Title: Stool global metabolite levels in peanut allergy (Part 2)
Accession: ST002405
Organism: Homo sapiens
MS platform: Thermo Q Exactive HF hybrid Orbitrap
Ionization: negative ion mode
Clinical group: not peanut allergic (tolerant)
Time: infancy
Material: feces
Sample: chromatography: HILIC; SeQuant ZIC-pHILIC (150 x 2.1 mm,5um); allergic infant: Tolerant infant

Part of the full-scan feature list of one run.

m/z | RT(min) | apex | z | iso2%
161.0449 | 26.41 | 6.6e4 | - | -
123.9700 | 26.41 | 4.5e4 | - | -
102.9889 | 26.41 | 4.4e4 | - | -
129.0912 | 26.41 | 4.3e4 | - | -
101.0036 | 26.43 | 6.9e4 | - | -
145.9782 | 26.45 | 7.6e4 | - | -
101.9798 | 26.45 | 5.6e4 | - | -
145.0056 | 26.47 | 8.7e4 | - | -
91.0389 | 26.47 | 8.5e4 | - | -
171.1384 | 26.47 | 7.9e4 | - | -
89.0383 | 26.47 | 7.6e4 | - | -
336.8881 | 26.47 | 6.7e4 | 2 | -
122.9908 | 26.47 | 6.5e4 | - | -
128.0345 | 26.47 | 5.6e4 | - | -
133.0862 | 26.47 | 5.5e4 | - | -
93.0178 | 26.50 | 5.6e4 | - | -
100.9658 | 26.52 | 1.6e5 | - | -
129.0549 | 26.52 | 6.3e4 | - | -
356.8843 | 26.58 | 6.4e4 | - | -
409.8665 | 26.58 | 4.9e4 | - | -
142.9624 | 26.58 | 4.3e4 | - | -
105.9350 | 26.60 | 4.5e4 | - | -
145.9828 | 26.62 | 5.1e4 | - | -
100.9661 | 26.64 | 9.1e4 | - | -
101.0233 | 26.64 | 6.0e4 | - | -
344.8767 | 26.64 | 5.4e4 | - | -
87.0077 | 26.64 | 4.6e4 | - | -
115.0392 | 26.68 | 4.2e4 | - | -
303.9023 | 26.73 | 7.2e4 | - | -
91.0388 | 26.75 | 8.3e4 | - | -
91.0388 | 26.81 | 8.7e4 | - | -
129.0549 | 26.81 | 5.3e4 | - | -
101.0234 | 26.81 | 4.7e4 | - | -
93.0178 | 26.81 | 4.0e4 | - | -
90.0266 | 26.83 | 1.0e5 | - | -
88.0393 | 26.83 | 9.4e4 | - | -
117.0184 | 26.83 | 4.4e4 | - | -
101.0234 | 26.90 | 6.5e4 | - | -
89.0390 | 26.90 | 5.3e4 | - | -
76.9902 | 26.90 | 4.7e4 | - | -
115.0755 | 26.92 | 1.7e5 | - | -
133.0862 | 26.94 | 6.1e4 | - | -
93.0178 | 26.96 | 4.1e4 | - | -
89.0083 | 26.99 | 6.6e4 | - | -
247.9116 | 27.01 | 4.5e4 | - | -
128.0345 | 27.03 | 4.1e4 | - | -
96.9763 | 27.03 | 4.1e4 | - | -
94.9631 | 27.14 | 4.0e4 | - | -
121.0286 | 27.16 | 1.5e5 | - | -
91.0388 | 27.19 | 7.0e4 | - | -
89.0083 | 27.19 | 6.0e4 | - | -
101.0233 | 27.19 | 5.6e4 | - | -
87.0076 | 27.29 | 5.0e4 | - | -
101.0233 | 27.31 | 5.5e4 | - | -
91.0388 | 27.40 | 7.9e4 | - | -
244.9054 | 27.40 | 5.2e4 | - | -
128.0345 | 27.42 | 4.0e4 | - | -
92.0205 | 27.47 | 7.7e4 | - | -
204.9127 | 27.49 | 1.8e5 | - | -
116.0708 | 27.51 | 8.9e4 | - | -
118.9567 | 27.54 | 1.8e5 | - | -
95.9791 | 27.54 | 6.8e4 | - | -
101.0233 | 27.54 | 5.7e4 | - | -
156.9424 | 27.56 | 5.9e4 | - | -
115.0391 | 27.56 | 4.1e4 | - | -
89.0383 | 27.58 | 7.4e4 | - | -
162.9391 | 27.58 | 4.8e4 | - | -
166.0536 | 27.60 | 7.7e4 | - | -
101.0234 | 27.63 | 6.1e4 | - | -
101.0597 | 27.65 | 1.2e5 | - | -
133.0862 | 27.65 | 6.8e4 | - | -
93.0178 | 27.65 | 4.8e4 | - | -
151.0393 | 27.65 | 4.1e4 | - | -
116.9354 | 27.67 | 9.2e4 | - | -
282.8874 | 27.69 | 7.3e4 | - | -
160.9850 | 27.71 | 9.6e4 | - | -
95.9792 | 27.71 | 7.0e4 | - | -
97.9827 | 27.71 | 6.4e4 | - | -
144.9537 | 27.71 | 4.3e4 | - | -
117.9621 | 27.71 | 4.3e4 | - | -
74.9666 | 27.71 | 4.0e4 | - | -
92.0334 | 27.71 | 4.0e4 | - | -
156.9389 | 27.74 | 3.3e5 | 1 | -
298.8613 | 27.74 | 1.7e5 | - | -
116.9357 | 27.74 | 1.1e5 | - | -
238.8848 | 27.74 | 7.9e4 | - | -
89.0079 | 27.74 | 7.4e4 | - | -
119.0008 | 27.74 | 6.5e4 | - | -
177.9308 | 27.74 | 5.4e4 | - | -
91.0051 | 27.74 | 4.3e4 | - | -
358.7990 | 27.74 | 4.3e4 | - | -
94.9626 | 27.74 | 4.0e4 | - | -
336.8172 | 27.76 | 1.3e5 | - | -
320.8433 | 27.76 | 1.1e5 | - | -
276.8534 | 27.76 | 8.7e4 | - | -
254.8625 | 27.76 | 7.4e4 | - | -
398.8176 | 27.76 | 6.3e4 | - | -
128.0344 | 27.76 | 5.6e4 | - | -
244.9313 | 27.76 | 5.4e4 | - | -
129.0549 | 27.76 | 4.9e4 | - | -
